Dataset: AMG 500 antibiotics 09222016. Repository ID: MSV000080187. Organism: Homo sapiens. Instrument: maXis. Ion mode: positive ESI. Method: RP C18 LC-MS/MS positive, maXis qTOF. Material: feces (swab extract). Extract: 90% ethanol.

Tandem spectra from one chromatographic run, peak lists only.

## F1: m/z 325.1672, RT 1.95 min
83.088 / 12; 136.077 / 23; 145.100 / 8; 164.074 / 100; 177.015 / 10; 182.080 / 69; 183.089 / 6; 212.009 / 9; 215.172 / 7; 219.114 / 3; 235.048 / 9; 243.977 / 10; 263.164 / 17; 265.107 / 8; 273.135 / 8; 296.066 / 8; 300.891 / 7; 303.102 / 13; 306.083 / 9; 307.097 / 6; 307.154 / 10; 323.273 / 13

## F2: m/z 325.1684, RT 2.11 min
90.064 / 5; 95.084 / 7; 121.095 / 5; 126.093 / 12; 131.070 / 13; 133.088 / 6; 136.076 / 32; 140.068 / 7; 160.044 / 6; 164.072 / 100; 165.072 / 8; 182.081 / 79; 183.085 / 12; 210.045 / 6; 263.164 / 49; 277.097 / 5; 280.889 / 5; 285.281 / 5; 287.033 / 5; 307.149 / 18; 308.163 / 7; 319.065 / 5

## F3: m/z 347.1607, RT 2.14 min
129.064 / 11; 133.086 / 9; 144.051 / 8; 148.032 / 9; 157.965 / 11; 160.046 / 14; 166.047 / 8; 166.124 / 7; 174.148 / 12; 182.084 / 10; 204.066 / 14; 213.084 / 9; 229.082 / 9; 239.088 / 11; 247.129 / 9; 256.103 / 7; 300.115 / 8; 305.023 / 10; 311.118 / 12; 331.134 / 8; 345.182 / 8; 347.156 / 100

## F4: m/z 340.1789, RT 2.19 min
89.061 / 16; 105.037 / 6; 111.075 / 7; 115.054 / 4; 129.051 / 7; 133.088 / 4; 150.096 / 4; 177.113 / 4; 177.160 / 4; 200.035 / 8; 224.018 / 4; 226.105 / 4; 234.018 / 4; 234.100 / 4; 269.116 / 8; 285.059 / 4; 316.958 / 5; 322.125 / 4; 323.147 / 5; 329.935 / 5; 337.671 / 5; 340.179 / 100

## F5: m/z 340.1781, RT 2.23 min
89.059 / 12; 90.063 / 4; 129.094 / 5; 133.085 / 4; 136.068 / 3; 144.078 / 4; 157.084 / 6; 164.077 / 4; 169.104 / 4; 172.957 / 3; 180.992 / 5; 198.074 / 5; 210.113 / 4; 226.132 / 3; 236.105 / 3; 315.005 / 4; 316.159 / 4; 323.146 / 4; 333.156 / 3; 337.667 / 5; 338.104 / 3; 340.179 / 100

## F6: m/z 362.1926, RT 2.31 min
87.042 / 3; 89.060 / 10; 91.054 / 2; 125.086 / 3; 133.085 / 4; 144.075 / 3; 146.094 / 2; 166.093 / 3; 167.955 / 3; 188.104 / 6; 190.000 / 3; 203.185 / 3; 224.100 / 4; 234.121 / 4; 285.145 / 3; 301.143 / 2; 320.026 / 3; 323.064 / 3; 357.237 / 3; 359.690 / 9; 360.195 / 5; 362.190 / 100

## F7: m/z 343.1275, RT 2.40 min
83.087 / 17; 93.071 / 18; 135.945 / 16; 149.012 / 19; 187.116 / 19; 189.029 / 24; 193.049 / 35; 193.163 / 19; 205.077 / 16; 240.034 / 16; 242.075 / 23; 253.084 / 15; 281.122 / 19; 283.709 / 19; 286.124 / 17; 294.142 / 19; 306.148 / 26; 313.146 / 16; 323.102 / 19; 325.122 / 100; 326.120 / 23; 343.123 / 88

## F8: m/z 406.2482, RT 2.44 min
80.055 / 17; 89.062 / 85; 90.065 / 7; 102.064 / 18; 111.077 / 6; 124.084 / 15; 125.091 / 5; 129.050 / 6; 133.086 / 100; 134.089 / 7; 144.088 / 5; 146.094 / 9; 153.077 / 5; 155.101 / 10; 159.103 / 5; 165.912 / 7; 177.114 / 28; 196.101 / 5; 219.122 / 5; 358.165 / 5; 380.316 / 5; 403.730 / 5

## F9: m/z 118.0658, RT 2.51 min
91.055 / 14; 118.066 / 100

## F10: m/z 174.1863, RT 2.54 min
90.905 / 10; 122.018 / 15; 130.158 / 5; 131.071 / 6; 149.963 / 6; 156.176 / 9; 174.186 / 100

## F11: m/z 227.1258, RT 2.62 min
79.055 / 6; 93.073 / 8; 107.086 / 12; 117.977 / 8; 149.080 / 7; 154.967 / 8; 181.125 / 10; 181.949 / 9; 186.960 / 6; 191.084 / 7; 202.979 / 12; 204.074 / 10; 227.127 / 100

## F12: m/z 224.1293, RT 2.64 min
87.042 / 9; 109.071 / 7; 109.122 / 3; 121.046 / 6; 150.090 / 10; 152.114 / 7; 154.062 / 4; 163.030 / 5; 163.095 / 4; 165.050 / 7; 167.039 / 5; 167.082 / 6; 167.099 / 5; 178.127 / 3; 193.083 / 4; 194.081 / 4; 195.094 / 12; 224.127 / 100

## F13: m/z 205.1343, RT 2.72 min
87.045 / 19; 97.971 / 11; 149.133 / 14; 157.087 / 6; 158.081 / 12; 178.118 / 12; 205.132 / 100

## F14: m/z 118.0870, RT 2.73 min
117.072 / 10; 118.089 / 100

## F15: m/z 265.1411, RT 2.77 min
99.004 / 5; 164.990 / 6; 169.982 / 5; 218.085 / 5; 221.977 / 6; 224.130 / 6; 236.129 / 4; 238.004 / 8; 238.057 / 9; 265.141 / 100

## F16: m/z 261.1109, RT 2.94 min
88.076 / 10; 112.025 / 7; 137.060 / 11; 158.065 / 17; 163.148 / 11; 176.087 / 11; 197.123 / 11; 214.178 / 13; 231.090 / 19; 240.145 / 12; 259.116 / 8; 261.109 / 100

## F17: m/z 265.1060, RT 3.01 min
106.060 / 18; 110.073 / 16; 132.102 / 41; 133.099 / 23; 141.129 / 17; 144.093 / 19; 148.115 / 17; 160.111 / 18; 161.122 / 20; 162.071 / 15; 175.142 / 16; 177.086 / 20; 183.083 / 15; 189.009 / 18; 190.127 / 18; 205.149 / 23; 207.129 / 22; 208.135 / 62; 232.124 / 23; 234.132 / 20; 249.195 / 20; 265.105 / 100

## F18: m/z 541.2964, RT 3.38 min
81.070 / 3; 83.085 / 2; 87.044 / 2; 89.064 / 3; 91.055 / 2; 117.071 / 2; 144.087 / 2; 147.080 / 3; 149.140 / 2; 191.107 / 2; 199.137 / 2; 201.163 / 3; 248.110 / 2; 289.165 / 2; 363.058 / 3; 393.177 / 3; 425.106 / 2; 425.347 / 4; 539.114 / 4; 539.280 / 3; 539.332 / 4; 541.298 / 100

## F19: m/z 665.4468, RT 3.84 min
89.060 / 3; 117.070 / 1; 119.090 / 1; 136.082 / 1; 143.085 / 2; 158.101 / 1; 159.100 / 1; 177.113 / 2; 210.125 / 1; 227.175 / 1; 281.248 / 1; 345.251 / 1; 453.230 / 1; 466.122 / 1; 525.124 / 1; 548.286 / 1; 626.762 / 1; 647.388 / 1; 650.206 / 2; 662.446 / 1; 662.499 / 1; 665.446 / 100

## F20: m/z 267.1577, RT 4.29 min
98.986 / 13; 133.106 / 5; 170.997 / 2; 189.010 / 6; 200.165 / 4; 251.156 / 6; 261.797 / 2; 267.156 / 100

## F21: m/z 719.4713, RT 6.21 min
311.297 / 2; 659.464 / 2; 660.477 / 3; 717.476 / 72; 719.471 / 100

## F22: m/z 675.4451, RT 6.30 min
133.087 / 3; 274.072 / 2; 289.962 / 2; 407.191 / 2; 436.839 / 2; 508.506 / 2; 536.545 / 3; 597.440 / 2; 673.449 / 77; 675.446 / 100

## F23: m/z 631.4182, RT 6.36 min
231.082 / 2; 311.291 / 2; 319.140 / 3; 571.440 / 1; 629.425 / 60; 631.418 / 100

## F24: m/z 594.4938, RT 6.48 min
95.086 / 3; 133.086 / 6; 177.114 / 5; 193.052 / 2; 283.177 / 3; 311.294 / 98; 312.298 / 14; 549.439 / 9; 591.382 / 2; 594.494 / 100

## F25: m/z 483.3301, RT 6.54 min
79.062 / 2; 98.983 / 2; 105.034 / 3; 105.071 / 2; 109.103 / 3; 131.081 / 2; 144.087 / 2; 146.063 / 2; 149.107 / 2; 149.131 / 3; 155.012 / 2; 167.087 / 2; 189.159 / 2; 241.103 / 2; 285.260 / 2; 286.276 / 2; 313.278 / 2; 396.131 / 2; 464.428 / 2; 481.354 / 11; 481.416 / 2; 483.330 / 100

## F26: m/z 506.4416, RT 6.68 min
81.069 / 3; 83.085 / 5; 85.107 / 4; 88.114 / 4; 88.885 / 4; 95.084 / 4; 117.096 / 3; 133.092 / 4; 135.123 / 3; 136.072 / 3; 162.123 / 3; 181.076 / 3; 194.078 / 3; 255.238 / 3; 283.266 / 13; 309.273 / 4; 311.294 / 100; 312.297 / 18; 325.305 / 3; 355.151 / 3; 461.385 / 11; 503.461 / 3

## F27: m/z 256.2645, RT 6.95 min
135.116 / 11; 168.091 / 7; 178.922 / 9; 240.229 / 8; 256.264 / 100

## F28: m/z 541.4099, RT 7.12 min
80.064 / 1; 83.086 / 1; 89.060 / 1; 109.101 / 1; 117.055 / 1; 117.081 / 1; 142.027 / 29; 163.152 / 1; 168.074 / 1; 191.184 / 1; 204.184 / 1; 254.111 / 2; 271.209 / 1; 300.304 / 1; 311.300 / 1; 397.317 / 1; 397.385 / 3; 398.398 / 2; 453.321 / 1; 538.395 / 1; 539.512 / 1; 541.407 / 100

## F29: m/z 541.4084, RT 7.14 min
93.076 / 3; 109.101 / 2; 110.057 / 2; 119.090 / 2; 121.103 / 3; 133.103 / 2; 135.083 / 3; 135.116 / 3; 141.995 / 3; 142.027 / 57; 143.028 / 6; 147.119 / 3; 160.079 / 3; 163.111 / 3; 244.124 / 3; 247.105 / 3; 397.378 / 8; 398.396 / 4; 524.467 / 4; 538.387 / 4; 539.351 / 3; 541.412 / 100

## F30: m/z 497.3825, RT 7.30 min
81.069 / 1; 85.100 / 2; 95.090 / 7; 98.985 / 26; 116.997 / 4; 138.139 / 2; 161.072 / 2; 180.185 / 2; 181.120 / 2; 195.137 / 3; 196.133 / 2; 213.147 / 2; 221.226 / 2; 252.258 / 2; 301.206 / 2; 308.137 / 2; 319.346 / 2; 333.297 / 2; 340.287 / 2; 478.339 / 2; 494.567 / 2; 497.384 / 100

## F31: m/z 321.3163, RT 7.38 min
79.051 / 13; 83.086 / 7; 89.059 / 8; 93.072 / 12; 95.086 / 6; 99.043 / 11; 121.099 / 7; 123.114 / 11; 125.091 / 7; 135.118 / 14; 151.151 / 21; 153.169 / 13; 154.078 / 9; 171.145 / 16; 282.276 / 8; 319.174 / 14; 321.319 / 100

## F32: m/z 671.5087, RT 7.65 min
119.089 / 2; 121.101 / 3; 133.101 / 3; 135.120 / 2; 147.120 / 3; 161.133 / 2; 163.147 / 2; 201.163 / 2; 215.181 / 3; 229.197 / 2; 261.188 / 2; 265.249 / 4; 283.264 / 17; 299.259 / 3; 311.275 / 2; 339.271 / 2; 357.280 / 51; 358.280 / 2; 367.360 / 2; 375.283 / 3; 669.497 / 3; 671.507 / 100

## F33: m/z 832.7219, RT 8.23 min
87.045 / 4; 89.060 / 2; 115.077 / 2; 117.089 / 2; 130.068 / 2; 136.125 / 2; 199.171 / 19; 227.201 / 44; 228.206 / 3; 255.173 / 2; 255.230 / 19; 283.265 / 39; 284.266 / 8; 311.296 / 44; 312.300 / 14; 313.307 / 3; 415.350 / 2; 550.242 / 2; 828.565 / 2; 829.623 / 2; 830.646 / 2; 832.725 / 100

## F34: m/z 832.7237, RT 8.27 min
99.082 / 2; 108.092 / 2; 133.085 / 2; 166.093 / 2; 199.171 / 22; 200.175 / 4; 227.201 / 2; 244.098 / 2; 266.287 / 2; 271.121 / 2; 283.262 / 14; 284.266 / 3; 285.274 / 2; 309.283 / 6; 311.294 / 55; 312.298 / 19; 421.241 / 2; 828.618 / 2; 829.629 / 2; 829.685 / 2; 830.631 / 3; 832.725 / 100

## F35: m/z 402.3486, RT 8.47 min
79.055 / 3; 95.047 / 3; 108.059 / 5; 121.066 / 3; 123.085 / 4; 133.064 / 4; 135.083 / 5; 136.055 / 19; 137.060 / 58; 138.066 / 26; 148.054 / 5; 148.124 / 4; 150.003 / 4; 150.066 / 4; 151.074 / 4; 161.058 / 6; 177.091 / 15; 255.205 / 4; 267.210 / 4; 310.224 / 4; 400.376 / 5; 402.350 / 100

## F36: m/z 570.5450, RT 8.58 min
95.087 / 17; 109.102 / 80; 123.118 / 16; 127.113 / 45; 145.099 / 15; 157.102 / 31; 169.102 / 17; 177.164 / 26; 203.185 / 19; 221.155 / 27; 254.285 / 19; 282.280 / 100; 283.282 / 25; 284.295 / 32; 298.310 / 20; 300.292 / 39; 326.270 / 19; 550.520 / 23; 552.535 / 62; 553.538 / 38; 568.426 / 19; 570.542 / 55

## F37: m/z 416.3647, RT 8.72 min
85.104 / 1; 121.065 / 2; 122.073 / 2; 123.080 / 2; 135.082 / 2; 150.069 / 8; 151.076 / 59; 152.081 / 7; 161.061 / 1; 162.066 / 1; 177.091 / 6; 189.166 / 1; 191.109 / 14; 205.126 / 4; 341.280 / 2; 416.365 / 100

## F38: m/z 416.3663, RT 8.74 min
95.087 / 1; 122.074 / 2; 123.081 / 3; 135.081 / 2; 150.068 / 8; 151.076 / 62; 152.081 / 8; 177.091 / 8; 191.107 / 14; 192.111 / 2; 205.122 / 4; 416.366 / 100

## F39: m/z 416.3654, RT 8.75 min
95.085 / 2; 122.073 / 3; 123.081 / 5; 135.082 / 1; 137.060 / 1; 150.068 / 8; 151.076 / 60; 152.081 / 5; 164.084 / 1; 177.091 / 6; 191.107 / 12; 192.111 / 2; 205.121 / 3; 416.366 / 100

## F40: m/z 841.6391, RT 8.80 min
255.232 / 5; 256.237 / 3; 283.263 / 6; 284.267 / 4; 285.276 / 1; 297.280 / 1; 311.295 / 1; 312.300 / 1; 585.393 / 1; 613.421 / 1; 837.683 / 4; 838.682 / 1; 839.624 / 1; 841.639 / 100

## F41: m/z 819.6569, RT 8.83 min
227.202 / 12; 255.233 / 100; 256.236 / 18; 283.264 / 96; 284.268 / 17; 311.295 / 12; 312.299 / 4

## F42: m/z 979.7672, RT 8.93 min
255.232 / 14; 283.264 / 100; 284.267 / 18; 285.271 / 2; 311.295 / 15; 312.300 / 3

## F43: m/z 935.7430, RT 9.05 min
255.233 / 15; 283.264 / 100; 284.268 / 18; 311.296 / 13; 312.298 / 2

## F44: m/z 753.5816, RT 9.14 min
255.229 / 1; 283.262 / 1; 284.275 / 1; 311.299 / 1; 749.628 / 2; 750.652 / 1; 753.583 / 100

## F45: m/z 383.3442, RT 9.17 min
95.075 / 3; 129.054 / 5; 159.096 / 6; 171.096 / 4; 172.102 / 20; 173.104 / 5; 185.109 / 5; 186.114 / 29; 187.123 / 38; 188.125 / 8; 199.123 / 13; 213.134 / 9; 217.132 / 6; 368.323 / 6; 381.331 / 4; 383.340 / 100

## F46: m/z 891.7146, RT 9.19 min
255.233 / 14; 256.238 / 3; 283.263 / 100; 284.267 / 20; 311.295 / 16; 312.294 / 2

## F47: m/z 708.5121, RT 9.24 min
75.937 / 4; 105.068 / 4; 233.036 / 5; 251.048 / 15; 252.054 / 4; 307.111 / 6; 327.079 / 49; 328.079 / 12; 383.138 / 26; 384.148 / 14; 439.204 / 33; 440.205 / 9; 495.266 / 100; 496.264 / 28; 497.274 / 8; 551.325 / 42; 607.386 / 21; 608.392 / 7; 663.457 / 99; 664.458 / 58; 665.456 / 15; 708.519 / 15

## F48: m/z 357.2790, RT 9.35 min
79.057 / 8; 95.087 / 19; 109.101 / 12; 121.099 / 7; 135.115 / 12; 149.131 / 15; 155.087 / 8; 161.130 / 7; 163.117 / 8; 163.144 / 10; 183.138 / 12; 199.145 / 7; 205.132 / 7; 215.176 / 17; 221.162 / 8; 223.163 / 9; 229.194 / 12; 233.147 / 8; 247.168 / 15; 248.182 / 12; 339.263 / 7; 357.275 / 100

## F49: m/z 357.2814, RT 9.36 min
85.070 / 11; 95.086 / 13; 101.060 / 16; 105.045 / 13; 105.072 / 14; 119.085 / 20; 135.115 / 17; 147.117 / 22; 151.080 / 17; 153.091 / 21; 159.115 / 11; 165.090 / 17; 166.093 / 15; 169.124 / 12; 173.130 / 15; 201.172 / 14; 203.178 / 15; 223.179 / 15; 243.217 / 16; 247.170 / 13; 321.260 / 14; 357.277 / 100

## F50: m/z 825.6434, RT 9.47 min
283.265 / 3; 284.264 / 2; 541.383 / 1; 569.401 / 1; 821.694 / 1; 822.700 / 1; 825.643 / 100

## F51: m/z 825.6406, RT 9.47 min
255.233 / 1; 283.263 / 3; 284.266 / 3; 311.298 / 1; 312.301 / 1; 821.684 / 2; 822.701 / 1; 825.643 / 100

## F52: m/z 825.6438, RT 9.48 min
283.263 / 3; 284.269 / 2; 311.292 / 1; 569.402 / 1; 821.686 / 1; 822.698 / 1; 825.642 / 100

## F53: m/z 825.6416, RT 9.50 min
255.233 / 1; 283.264 / 3; 284.268 / 2; 285.273 / 1; 311.303 / 1; 312.301 / 1; 821.689 / 1; 822.691 / 1; 825.642 / 100

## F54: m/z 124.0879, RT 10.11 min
123.092 / 20; 123.964 / 5; 124.038 / 4; 124.088 / 100

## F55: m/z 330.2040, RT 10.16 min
84.057 / 12; 124.087 / 44; 133.982 / 9; 160.068 / 8; 165.116 / 54; 166.096 / 9; 198.893 / 7; 206.825 / 10; 207.127 / 100; 207.774 / 4; 208.129 / 19; 220.781 / 6; 230.147 / 7; 231.142 / 10; 235.206 / 11; 235.862 / 9; 247.913 / 6; 261.011 / 10; 278.889 / 8; 282.148 / 6; 308.844 / 5; 308.907 / 8

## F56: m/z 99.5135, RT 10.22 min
88.005 / 26; 92.947 / 7; 96.010 / 29; 97.012 / 100; 98.008 / 12

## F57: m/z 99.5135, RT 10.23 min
87.007 / 36; 88.006 / 53; 90.947 / 15; 92.951 / 6; 93.004 / 12; 95.991 / 15; 96.010 / 34; 97.011 / 100

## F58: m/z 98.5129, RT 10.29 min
79.022 / 22; 86.008 / 10; 87.004 / 100; 96.010 / 45; 97.009 / 59

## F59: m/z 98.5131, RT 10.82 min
87.007 / 100; 87.997 / 12; 96.012 / 93; 97.008 / 12

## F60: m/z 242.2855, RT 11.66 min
81.072 / 9; 85.102 / 18; 95.085 / 13; 176.992 / 12; 242.288 / 100

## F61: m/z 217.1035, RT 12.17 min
152.142 / 6; 217.105 / 100

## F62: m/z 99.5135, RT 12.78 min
74.940 / 4; 87.005 / 47; 88.006 / 26; 96.011 / 89; 96.966 / 8; 97.010 / 100; 98.010 / 9

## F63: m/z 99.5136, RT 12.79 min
87.008 / 10; 88.005 / 6; 88.026 / 12; 96.009 / 22; 97.011 / 100; 98.009 / 13
